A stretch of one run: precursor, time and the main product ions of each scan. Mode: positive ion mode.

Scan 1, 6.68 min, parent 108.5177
"80.9699","12"
"85.2217","12"
"87.0057","41"
"89.5055","12"
"96.0098","75"
"97.5189","14"
"98.5110","100"
"99.5156","10"
"101.2667","10"

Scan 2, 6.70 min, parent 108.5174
"77.9992","21"
"87.0044","100"
"87.0358","9"
"92.0135","19"
"96.0083","69"
"96.0291","15"
"99.0103","23"
"105.0014","25"

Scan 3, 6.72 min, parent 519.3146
"184.0745","93"
"252.2657","17"
"264.2689","94"
"265.2723","30"
"282.2793","17"
"471.2930","20"
"501.2989","100"
"517.3078","35"
"517.3514","35"
"519.3174","68"

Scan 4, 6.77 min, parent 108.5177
"81.0698","23"
"87.0035","100"
"87.1011","27"
"96.0089","27"
"99.0044","18"
"99.0417","18"

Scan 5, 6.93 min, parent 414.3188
"85.0282","11"
"95.0849","15"
"119.0863","31"
"160.0434","20"
"379.2943","12"
"395.2923","12"
"397.3054","24"
"399.3219","21"
"412.3048","35"
"414.3197","100"

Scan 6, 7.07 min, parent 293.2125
"86.0944","13"
"135.0771","12"
"151.1109","38"
"206.1377","15"
"222.0225","11"
"240.0968","11"
"258.0156","11"
"271.9078","11"
"275.2079","18"
"293.2092","100"

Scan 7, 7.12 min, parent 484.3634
"104.1068","8"
"126.0225","4"
"184.0735","36"
"277.2180","5"
"311.2584","5"
"379.2448","4"
"464.2838","4"
"482.2629","4"
"482.3224","60"
"484.3620","100"

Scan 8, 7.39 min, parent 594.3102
"126.0225","13"
"163.1461","9"
"197.0817","100"
"198.0833","9"
"263.1292","6"
"305.1780","6"
"469.2915","6"
"591.3510","16"
"592.3436","16"
"594.3056","30"

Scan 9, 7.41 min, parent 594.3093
"121.1029","9"
"197.0807","100"
"198.0861","12"
"231.1028","10"
"237.1108","10"
"591.3423","9"
"591.3730","9"
"592.3522","10"
"592.3927","15"
"594.3073","55"

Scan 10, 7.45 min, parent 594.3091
"126.0221","20"
"197.0813","100"
"198.0865","15"
"233.1185","7"
"462.2661","11"
"591.3363","9"
"591.3835","8"
"592.3236","8"
"592.3972","10"
"594.3068","41"

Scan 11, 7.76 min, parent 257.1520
"84.0437","9"
"84.0823","7"
"118.9123","6"
"128.0563","6"
"133.0354","6"
"154.9421","10"
"173.1731","12"
"239.1423","7"
"246.1500","8"
"257.1543","100"

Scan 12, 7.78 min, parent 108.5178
"86.0082","39"
"87.0033","100"
"88.9747","24"
"96.0103","76"
"103.0611","20"

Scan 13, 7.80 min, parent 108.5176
"87.0042","62"
"96.0077","100"
"98.0548","13"
"99.0141","81"

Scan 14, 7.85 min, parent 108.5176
"86.5066","13"
"86.6971","11"
"87.0036","32"
"96.0091","32"
"96.5113","9"
"97.4958","11"
"97.8035","8"
"98.4484","6"
"98.5129","100"
"106.5171","6"

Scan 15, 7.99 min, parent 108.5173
"87.0054","24"
"88.3762","5"
"96.0107","15"
"96.5151","6"
"97.4976","6"
"98.0148","10"
"98.5122","100"
"99.5343","6"
"106.5349","7"

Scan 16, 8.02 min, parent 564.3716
"126.0234","30"
"135.1157","18"
"245.1899","30"
"439.3646","18"
"546.3497","23"
"561.3735","27"
"561.4064","30"
"562.3138","19"
"562.3733","19"
"564.3752","100"

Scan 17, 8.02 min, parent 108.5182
"86.9996","11"
"96.0109","17"
"97.5140","34"
"98.5106","100"
"98.6368","7"
"99.9239","10"
"100.2364","5"
"106.5212","14"

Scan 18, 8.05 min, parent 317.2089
"123.1190","16"
"187.0330","15"
"229.1351","15"
"241.1379","17"
"263.2359","18"
"283.1601","17"
"284.1348","18"
"305.1483","16"
"315.1934","32"
"317.2054","100"

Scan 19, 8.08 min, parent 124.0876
"123.0903","9"
"124.0372","23"
"124.0861","100"

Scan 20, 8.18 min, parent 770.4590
"145.0614","25"
"327.0963","13"
"445.3726","14"
"503.3627","16"
"605.3987","13"
"623.4156","57"
"752.4460","44"
"753.4561","35"
"754.4556","16"
"770.4626","100"

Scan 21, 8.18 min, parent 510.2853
"153.0932","5"
"155.0115","5"
"184.0746","25"
"237.0877","5"
"339.2890","21"
"340.2902","5"
"507.3208","8"
"508.3177","7"
"508.3766","19"
"510.2864","100"

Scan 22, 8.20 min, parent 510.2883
"124.9998","8"
"184.0740","29"
"339.2895","18"
"347.2632","10"
"422.2738","12"
"468.2666","9"
"507.2841","11"
"507.3608","9"
"508.3759","11"
"510.2859","100"

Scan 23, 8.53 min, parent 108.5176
"86.5060","9"
"87.0046","39"
"96.0106","17"
"96.5096","7"
"97.5151","27"
"98.5128","100"

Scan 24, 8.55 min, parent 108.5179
"81.0756","42"
"87.0020","100"
"90.9500","53"
"95.0097","36"
"99.0101","38"

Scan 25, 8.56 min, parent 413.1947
"85.0282","29"
"93.0701","16"
"130.0908","12"
"169.1030","10"
"234.0865","100"
"235.0910","19"
"335.2447","9"
"397.2809","10"
"411.2827","24"
"413.1980","79"

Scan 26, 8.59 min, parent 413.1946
"85.0261","14"
"195.0200","10"
"234.0868","100"
"252.0973","17"
"275.2018","13"
"336.1600","10"
"337.1998","10"
"411.2533","22"
"411.3647","10"
"413.1981","27"

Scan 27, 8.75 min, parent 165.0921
"81.0654","5"
"119.0850","3"
"120.0802","11"
"121.0987","5"
"122.0709","9"
"124.0858","4"
"125.9896","4"
"137.0964","10"
"162.1043","3"
"165.0899","100"

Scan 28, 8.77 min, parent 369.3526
"81.0694","16"
"83.0834","15"
"109.0999","17"
"147.1145","22"
"149.1324","29"
"175.1495","17"
"287.2734","16"
"305.7346","19"
"367.2859","31"
"369.3575","100"

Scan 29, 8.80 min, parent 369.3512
"81.0695","23"
"109.1048","16"
"111.1226","11"
"130.0724","10"
"147.1159","14"
"174.0597","10"
"203.1797","16"
"324.1322","14"
"367.2851","27"
"369.3511","100"

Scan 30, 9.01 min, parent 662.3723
"197.0815","100"
"243.1724","9"
"276.1370","9"
"337.2102","9"
"337.2709","14"
"659.3535","10"
"659.4098","21"
"660.4090","12"
"660.4628","10"
"662.3791","44"

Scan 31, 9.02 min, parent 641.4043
"126.0220","18"
"165.0915","11"
"217.0324","12"
"447.3838","13"
"465.3693","45"
"466.3746","24"
"605.4665","11"
"638.4364","16"
"639.4005","13"
"641.4083","100"

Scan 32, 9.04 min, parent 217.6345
"81.0727","15"
"127.1074","10"
"131.0011","34"
"135.1145","14"
"149.0137","25"
"164.0976","9"
"171.0942","11"
"192.9894","9"
"197.1205","100"
"206.1262","36"

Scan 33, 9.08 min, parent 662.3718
"123.1175","8"
"126.0230","21"
"197.0804","100"
"205.1583","8"
"231.1051","9"
"332.1879","9"
"358.2044","10"
"659.3668","8"
"659.4030","18"
"662.3732","38"

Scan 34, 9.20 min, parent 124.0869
"83.0596","7"
"124.0874","100"

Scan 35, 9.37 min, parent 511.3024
"147.1192","6"
"163.1460","7"
"175.0736","8"
"234.0884","12"
"235.0979","10"
"369.3480","7"
"475.3937","6"
"491.2990","6"
"509.2986","8"
"511.3052","100"

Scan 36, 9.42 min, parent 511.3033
"147.0806","7"
"234.0823","34"
"277.2182","7"
"307.2597","9"
"337.2509","7"
"397.1725","8"
"475.3814","8"
"508.2735","9"
"509.2888","26"
"511.3028","100"

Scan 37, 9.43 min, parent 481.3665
"84.0798","16"
"121.0660","20"
"163.0834","16"
"223.0742","26"
"299.0627","16"
"310.3217","15"
"339.2963","15"
"439.3093","32"
"479.2747","22"
"479.3419","100"

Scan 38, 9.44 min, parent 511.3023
"129.0524","6"
"234.0870","40"
"369.3417","5"
"490.2999","5"
"491.3734","6"
"508.2621","5"
"508.3186","7"
"509.2911","27"
"509.3457","7"
"511.3014","100"

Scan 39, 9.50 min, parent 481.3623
"91.0560","42"
"147.1150","50"
"355.3038","43"
"433.1882","52"
"463.2941","51"
"465.3564","52"
"478.2556","48"
"478.3560","57"
"479.2649","43"
"479.3465","100"

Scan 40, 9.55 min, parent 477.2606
"125.0040","5"
"211.1626","6"
"315.2376","7"
"344.3164","7"
"363.1717","5"
"419.2545","6"
"439.3044","7"
"475.3200","9"
"475.3722","10"
"477.2600","100"

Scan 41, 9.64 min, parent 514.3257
"139.1098","5"
"234.0815","5"
"458.2553","8"
"462.2665","6"
"480.2742","10"
"495.3411","5"
"511.3006","19"
"511.3585","6"
"512.3447","12"
"514.3243","100"

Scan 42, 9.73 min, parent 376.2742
"93.0696","17"
"112.0283","16"
"113.1334","14"
"127.9919","15"
"155.0130","41"
"225.1446","15"
"335.1679","45"
"357.2935","32"
"374.2319","18"
"376.2777","100"

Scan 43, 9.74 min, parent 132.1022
"86.0965","78"
"87.0989","6"
"132.1036","100"

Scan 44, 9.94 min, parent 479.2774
"83.0840","3"
"135.1135","4"
"163.1470","4"
"277.2143","4"
"443.3869","4"
"459.3767","4"
"477.2714","7"
"477.3122","6"
"477.3920","10"
"479.2747","100"

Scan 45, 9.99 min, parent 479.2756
"107.0876","2"
"421.2622","2"
"422.2708","3"
"441.3711","2"
"459.3839","5"
"461.3427","2"
"476.3666","4"
"477.3374","8"
"477.3933","4"
"479.2768","100"

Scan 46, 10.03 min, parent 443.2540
"109.1007","7"
"133.0982","6"
"149.0981","7"
"161.0983","8"
"165.0895","15"
"427.3558","16"
"428.3671","13"
"441.2394","9"
"441.2932","16"
"443.2527","100"

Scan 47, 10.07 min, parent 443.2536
"131.0909","9"
"165.0912","36"
"205.1233","14"
"371.2902","9"
"418.8927","12"
"423.3528","11"
"427.3585","26"
"428.3590","17"
"441.3094","16"
"443.2555","100"

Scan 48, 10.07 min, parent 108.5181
"87.0031","100"
"95.0132","13"
"96.0064","62"

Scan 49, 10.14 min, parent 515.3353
"131.0853","4"
"175.0746","3"
"234.0879","16"
"235.0916","8"
"403.2822","4"
"462.2685","5"
"497.3307","4"
"513.2705","4"
"513.3212","71"
"515.3348","100"

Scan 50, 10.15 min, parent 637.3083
"147.1163","6"
"337.0243","10"
"393.0848","7"
"394.0948","4"
"525.1744","8"
"581.2431","38"
"582.2449","14"
"634.4726","6"
"635.4482","4"
"637.3038","100"

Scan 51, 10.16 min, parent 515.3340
"175.0740","4"
"234.0865","19"
"235.0896","7"
"305.1638","3"
"462.2717","9"
"480.2780","3"
"495.0835","3"
"498.2889","3"
"513.3189","67"
"515.3354","100"

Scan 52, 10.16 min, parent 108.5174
"78.0382","18"
"87.0056","26"
"97.5141","14"
"98.5124","100"

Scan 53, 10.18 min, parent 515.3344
"149.0957","3"
"233.0766","2"
"234.0862","14"
"235.0921","5"
"462.2700","6"
"480.2962","3"
"512.3040","3"
"512.3802","3"
"513.3185","44"
"515.3339","100"

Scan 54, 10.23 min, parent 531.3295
"237.0751","4"
"251.0880","80"
"252.0953","5"
"387.2549","4"
"413.3291","4"
"528.3439","5"
"528.3684","5"
"529.2873","7"
"529.3470","17"
"531.3279","100"

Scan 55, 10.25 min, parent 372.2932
"86.0958","29"
"132.1009","22"
"240.2709","62"
"241.2719","31"
"257.0963","11"
"311.2990","11"
"326.2845","14"
"356.1533","11"
"370.2690","19"
"372.2980","100"

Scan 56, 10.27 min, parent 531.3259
"93.0682","3"
"235.1682","3"
"251.0891","52"
"309.2891","4"
"528.3721","4"
"529.2944","5"
"529.3295","7"
"529.3892","6"
"529.4280","7"
"531.3301","100"

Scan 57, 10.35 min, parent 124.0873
"123.0570","18"
"123.0941","32"
"124.0383","35"
"124.0697","14"
"124.0876","100"

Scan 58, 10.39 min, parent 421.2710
"85.0997","9"
"95.0849","8"
"109.0997","9"
"155.0112","100"
"267.2680","19"
"268.2802","8"
"405.3279","10"
"419.3116","16"
"419.3548","8"
"421.2702","45"

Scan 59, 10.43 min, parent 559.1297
"95.0857","6"
"373.1029","4"
"489.3940","4"
"539.4502","3"
"541.4607","4"
"545.4050","4"
"556.4013","13"
"557.3747","24"
"557.4616","15"
"559.1326","100"

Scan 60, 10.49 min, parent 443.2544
"121.0995","10"
"163.1118","8"
"165.0956","16"
"167.0685","9"
"176.9926","9"
"237.2040","8"
"427.3569","31"
"441.3081","20"
"441.3541","72"
"443.2540","100"

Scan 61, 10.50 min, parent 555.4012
"223.0662","4"
"225.0415","8"
"225.0622","4"
"289.2187","4"
"485.3607","4"
"552.3765","5"
"553.3370","4"
"553.3863","26"
"553.8675","9"
"555.4003","100"

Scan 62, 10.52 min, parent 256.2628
"80.0510","5"
"98.0955","6"
"128.0666","8"
"217.0703","7"
"232.1392","6"
"239.2585","7"
"240.1565","4"
"256.2666","100"

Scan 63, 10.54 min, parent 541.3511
"131.0895","7"
"234.0837","26"
"235.0969","9"
"524.4014","8"
"538.0093","14"
"538.3740","8"
"538.4139","9"
"539.3005","13"
"539.3786","56"
"541.3458","100"

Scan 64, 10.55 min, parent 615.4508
"121.1004","7"
"139.1106","6"
"167.1096","6"
"596.4636","7"
"597.4520","5"
"599.4713","6"
"600.4333","7"
"612.4381","29"
"613.4438","89"
"615.4582","100"

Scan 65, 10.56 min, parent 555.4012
"109.1014","2"
"223.0636","3"
"251.0952","2"
"341.2917","2"
"355.0752","2"
"371.1006","2"
"460.3678","2"
"553.3752","24"
"553.8659","12"
"555.3995","100"

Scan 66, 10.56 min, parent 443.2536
"81.0691","8"
"95.0850","15"
"176.9943","8"
"189.1332","7"
"334.7243","7"
"366.1425","7"
"409.3073","7"
"427.3567","20"
"441.3559","100"
"443.2502","93"

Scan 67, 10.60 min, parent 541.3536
"125.0967","7"
"163.1507","6"
"233.0818","8"
"234.0855","12"
"235.0916","10"
"538.3906","12"
"538.4327","7"
"538.8466","7"
"539.3650","43"
"541.3512","100"

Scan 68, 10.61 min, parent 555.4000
"95.0850","4"
"223.0652","4"
"225.0439","4"
"345.2423","4"
"371.1030","4"
"535.4079","4"
"548.3948","4"
"553.3798","32"
"553.8652","15"
"555.4023","100"

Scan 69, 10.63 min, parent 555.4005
"135.1154","5"
"147.1179","5"
"217.0829","7"
"251.0863","5"
"303.2324","6"
"399.3571","5"
"552.3981","6"
"553.3776","41"
"553.8729","11"
"555.4000","100"

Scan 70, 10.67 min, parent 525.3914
"184.0782","6"
"197.0813","5"
"354.2598","5"
"504.4059","8"
"522.3892","6"
"522.5952","26"
"523.2915","6"
"523.3707","8"
"523.5969","7"
"525.3904","100"

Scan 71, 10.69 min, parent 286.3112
"86.0971","7"
"160.0446","9"
"172.0126","7"
"217.1986","9"
"225.2598","8"
"244.1222","14"
"249.0669","16"
"269.1658","8"
"284.3073","23"
"286.3142","100"

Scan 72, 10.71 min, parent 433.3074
"149.0955","5"
"177.0999","6"
"233.0008","7"
"243.2216","5"
"247.1830","5"
"321.1401","5"
"431.1844","5"
"431.3165","31"
"431.3911","5"
"433.3055","100"

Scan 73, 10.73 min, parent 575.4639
"125.0962","24"
"277.2227","19"
"279.2387","22"
"339.1143","24"
"557.4604","31"
"558.4601","20"
"572.3829","42"
"572.4373","34"
"573.4451","100"
"575.4571","74"

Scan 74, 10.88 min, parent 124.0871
"123.0649","4"
"123.0914","7"
"123.9573","4"
"124.0378","12"
"124.0874","100"

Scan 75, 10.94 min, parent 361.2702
"81.0695","10"
"97.0931","6"
"133.0975","7"
"169.1209","8"
"227.0564","8"
"267.0114","7"
"276.0120","10"
"327.7383","10"
"343.0923","10"
"361.2745","100"

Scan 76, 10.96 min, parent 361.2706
"81.0619","16"
"128.0469","11"
"231.0196","11"
"235.2023","10"
"253.1149","12"
"334.0995","9"
"341.2877","10"
"349.0619","11"
"359.2344","21"
"361.2698","100"

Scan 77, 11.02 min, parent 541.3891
"234.0849","12"
"234.1220","9"
"290.1476","13"
"406.7630","9"
"524.3716","10"
"538.3987","17"
"539.3359","70"
"539.4014","20"
"539.4142","16"
"541.3862","100"

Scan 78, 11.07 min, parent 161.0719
"97.9998","11"
"103.9446","5"
"106.0660","23"
"114.9818","10"
"116.0719","9"
"117.9808","13"
"132.0802","12"
"145.0481","12"
"161.0726","100"

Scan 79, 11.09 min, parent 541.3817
"163.0714","6"
"191.1023","9"
"234.0878","13"
"373.3179","8"
"377.3122","5"
"423.3185","5"
"538.3944","7"
"539.2551","7"
"539.3367","72"
"541.3859","100"

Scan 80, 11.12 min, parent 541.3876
"133.1007","5"
"153.0906","4"
"234.0864","9"
"261.1545","5"
"262.1516","5"
"345.2104","5"
"503.4004","5"
"539.3322","38"
"539.4081","11"
"541.3901","100"

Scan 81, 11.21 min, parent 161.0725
"117.9625","18"
"142.0338","10"
"161.0724","100"

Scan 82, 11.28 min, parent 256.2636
"119.0854","100"
"126.9640","76"
"186.1050","79"
"190.8889","56"
"191.0732","35"
"237.1820","47"

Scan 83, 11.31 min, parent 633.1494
"223.0671","3"
"224.0633","3"
"225.0412","3"
"357.0707","5"
"371.1012","3"
"373.0966","6"
"629.4815","4"
"630.4742","4"
"631.4494","10"
"633.1499","100"

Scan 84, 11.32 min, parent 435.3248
"97.1065","7"
"102.0546","6"
"119.0795","6"
"135.1166","10"
"154.1318","6"
"186.2177","6"
"190.1110","6"
"205.1925","8"
"433.3320","14"
"435.3211","100"

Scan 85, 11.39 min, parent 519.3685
"121.0910","19"
"184.0761","22"
"239.1335","32"
"295.1935","23"
"307.2677","100"
"308.2676","35"
"516.3752","18"
"517.3909","44"
"517.4606","17"
"519.3725","22"

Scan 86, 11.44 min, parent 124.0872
"123.0905","10"
"123.9609","3"
"124.0391","16"
"124.0867","100"

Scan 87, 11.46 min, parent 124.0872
"98.5387","2"
"124.0867","100"

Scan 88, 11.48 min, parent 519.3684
"95.0873","13"
"149.0949","18"
"173.1298","12"
"177.1642","11"
"307.2645","100"
"308.2686","19"
"505.4183","9"
"516.3517","13"
"517.3837","52"
"519.3687","38"

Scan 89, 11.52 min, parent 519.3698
"81.0668","22"
"95.0838","20"
"307.2639","100"
"308.2659","36"
"338.2582","17"
"443.3830","17"
"500.4165","19"
"516.4142","17"
"517.3502","43"
"517.3889","83"

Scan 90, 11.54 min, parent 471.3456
"129.0750","5"
"133.1059","5"
"149.1315","5"
"193.1220","5"
"361.1906","7"
"365.1383","5"
"466.1070","5"
"469.3298","7"
"469.3741","9"
"471.3423","100"

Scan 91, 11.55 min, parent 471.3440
"85.0982","3"
"143.1101","3"
"177.0531","3"
"177.1368","4"
"305.1288","4"
"361.1939","3"
"469.3089","3"
"469.3529","7"
"469.3813","4"
"471.3419","100"

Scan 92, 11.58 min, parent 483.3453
"219.0620","5"
"251.0992","4"
"254.2912","4"
"273.1991","4"
"364.6529","4"
"413.2661","4"
"462.3517","4"
"480.5434","7"
"481.3593","7"
"483.3446","100"

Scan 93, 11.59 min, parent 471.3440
"129.0681","4"
"153.1346","3"
"259.0684","4"
"277.2244","4"
"305.1317","4"
"322.6950","4"
"362.2003","4"
"413.7910","4"
"469.3534","10"
"471.3443","100"

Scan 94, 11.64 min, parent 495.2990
"184.0726","2"
"242.2805","2"
"246.8006","2"
"270.3192","2"
"271.1803","2"
"352.1057","2"
"387.2921","3"
"492.3856","2"
"493.3862","2"
"495.3000","100"

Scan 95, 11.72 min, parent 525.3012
"159.0641","3"
"184.0727","3"
"273.0974","3"
"468.2277","4"
"469.2392","11"
"485.3582","8"
"522.5971","33"
"523.3245","4"
"523.5991","22"
"525.3012","100"

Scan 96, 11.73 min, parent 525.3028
"202.1021","4"
"216.0266","4"
"463.3805","5"
"468.2328","4"
"469.2364","7"
"485.3620","8"
"522.5945","37"
"523.3826","5"
"523.5997","15"
"525.3008","100"

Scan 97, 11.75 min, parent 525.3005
"202.0964","3"
"411.1753","4"
"468.2382","4"
"485.3608","6"
"486.3691","5"
"487.4147","3"
"522.5483","4"
"522.5991","20"
"523.6025","8"
"525.3019","100"

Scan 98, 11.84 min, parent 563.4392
"101.0709","100"
"102.0765","9"
"252.0908","6"
"463.3796","11"
"543.4766","9"
"560.3687","17"
"561.3749","7"
"561.3909","8"
"561.4847","48"
"563.4319","6"

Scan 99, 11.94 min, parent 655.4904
"97.1036","5"
"191.1805","5"
"277.1786","7"
"360.2191","5"
"398.1978","7"
"636.8998","6"
"652.4665","9"
"652.5279","7"
"653.4758","22"
"655.4883","100"

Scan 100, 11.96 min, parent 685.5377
"132.1042","4"
"184.0760","7"
"378.2387","4"
"549.3823","4"
"682.4598","6"
"682.5145","9"
"683.4209","9"
"683.4792","18"
"683.5234","38"
"685.5343","100"

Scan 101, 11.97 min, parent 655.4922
"149.1050","4"
"264.2412","3"
"348.2121","3"
"376.2510","3"
"385.3034","4"
"527.4947","3"
"619.4780","4"
"652.4353","7"
"653.4786","15"
"655.4927","100"

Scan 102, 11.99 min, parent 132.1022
"86.0967","100"
"97.0174","10"
"106.0143","8"
"132.1038","81"

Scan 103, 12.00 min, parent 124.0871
"123.0539","2"
"123.0926","8"
"124.0374","11"
"124.0866","100"

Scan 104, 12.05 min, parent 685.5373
"96.0846","4"
"184.0763","9"
"197.1633","4"
"361.2704","4"
"537.5879","4"
"671.5059","4"
"682.4697","7"
"682.5155","5"
"683.4852","19"
"685.5352","100"

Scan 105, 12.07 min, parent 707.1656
"184.0751","3"
"226.0508","4"
"372.1001","5"
"447.1110","4"
"703.4238","5"
"703.5068","11"
"704.4388","3"
"704.5376","8"
"705.5098","11"
"707.1669","100"

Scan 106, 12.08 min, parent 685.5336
"149.1335","4"
"149.1498","4"
"167.0574","6"
"184.0734","5"
"225.0490","5"
"303.2331","7"
"681.4974","7"
"682.5142","7"
"683.4964","16"
"685.5386","100"

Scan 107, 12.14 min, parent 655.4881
"152.1566","3"
"337.2444","4"
"355.2662","3"
"357.2053","3"
"358.3588","3"
"651.9467","3"
"652.2049","3"
"652.5058","13"
"653.4677","25"
"655.4900","100"

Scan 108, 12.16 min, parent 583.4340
"201.0839","2"
"207.1344","2"
"527.3677","2"
"527.4654","2"
"545.4865","6"
"546.4933","3"
"562.4920","2"
"580.4371","3"
"581.4243","23"
"583.4348","100"

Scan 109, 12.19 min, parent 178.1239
"119.0482","10"
"130.0605","12"
"132.1029","8"
"137.1048","13"
"151.1011","9"
"163.1106","8"
"178.1252","100"

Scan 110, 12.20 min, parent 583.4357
"275.1661","1"
"287.1960","2"
"527.3770","1"
"527.4832","2"
"545.4935","2"
"546.5000","2"
"562.4969","2"
"580.4214","2"
"581.4182","14"
"583.4326","100"

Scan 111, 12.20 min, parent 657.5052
"159.1249","4"
"445.3608","4"
"454.9767","5"
"558.4236","5"
"627.9409","5"
"641.4678","4"
"654.4697","12"
"655.4220","14"
"655.4924","100"
"657.5054","89"

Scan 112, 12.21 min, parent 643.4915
"249.1625","4"
"294.2050","3"
"337.1636","3"
"361.2996","3"
"603.4323","6"
"625.4714","5"
"640.4003","3"
"640.4587","12"
"641.4775","100"
"643.4860","97"

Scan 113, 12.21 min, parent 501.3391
"99.0764","2"
"121.0976","3"
"137.0991","3"
"177.0512","3"
"284.9734","3"
"319.1237","3"
"450.2981","3"
"457.3591","4"
"499.3804","31"
"501.3393","100"

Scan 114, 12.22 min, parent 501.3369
"111.1120","2"
"442.3059","2"
"451.3711","3"
"465.2986","3"
"498.4060","4"
"498.4799","2"
"499.3257","2"
"499.3848","10"
"499.4217","5"
"501.3384","100"

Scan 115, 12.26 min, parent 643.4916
"137.1312","3"
"150.0565","3"
"500.2757","3"
"605.5020","3"
"623.4700","3"
"625.4666","4"
"640.3828","3"
"640.4691","4"
"641.4761","64"
"643.4946","100"

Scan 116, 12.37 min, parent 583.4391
"133.1047","3"
"175.1535","4"
"277.1384","3"
"298.1573","3"
"397.3763","3"
"490.4435","3"
"523.4660","3"
"527.3787","4"
"581.4214","42"
"583.4331","100"

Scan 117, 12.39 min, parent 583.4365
"95.0871","4"
"111.0451","4"
"135.1158","5"
"175.1457","4"
"231.2145","7"
"545.4996","5"
"562.4983","4"
"580.4179","6"
"581.4241","38"
"583.4326","100"

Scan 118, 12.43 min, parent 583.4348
"163.1473","7"
"292.0430","5"
"301.2589","11"
"484.3824","7"
"527.3838","6"
"562.4735","5"
"569.4867","7"
"580.5377","5"
"581.4182","46"
"583.4370","100"

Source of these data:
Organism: Mus musculus
Mass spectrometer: maXis
Preparation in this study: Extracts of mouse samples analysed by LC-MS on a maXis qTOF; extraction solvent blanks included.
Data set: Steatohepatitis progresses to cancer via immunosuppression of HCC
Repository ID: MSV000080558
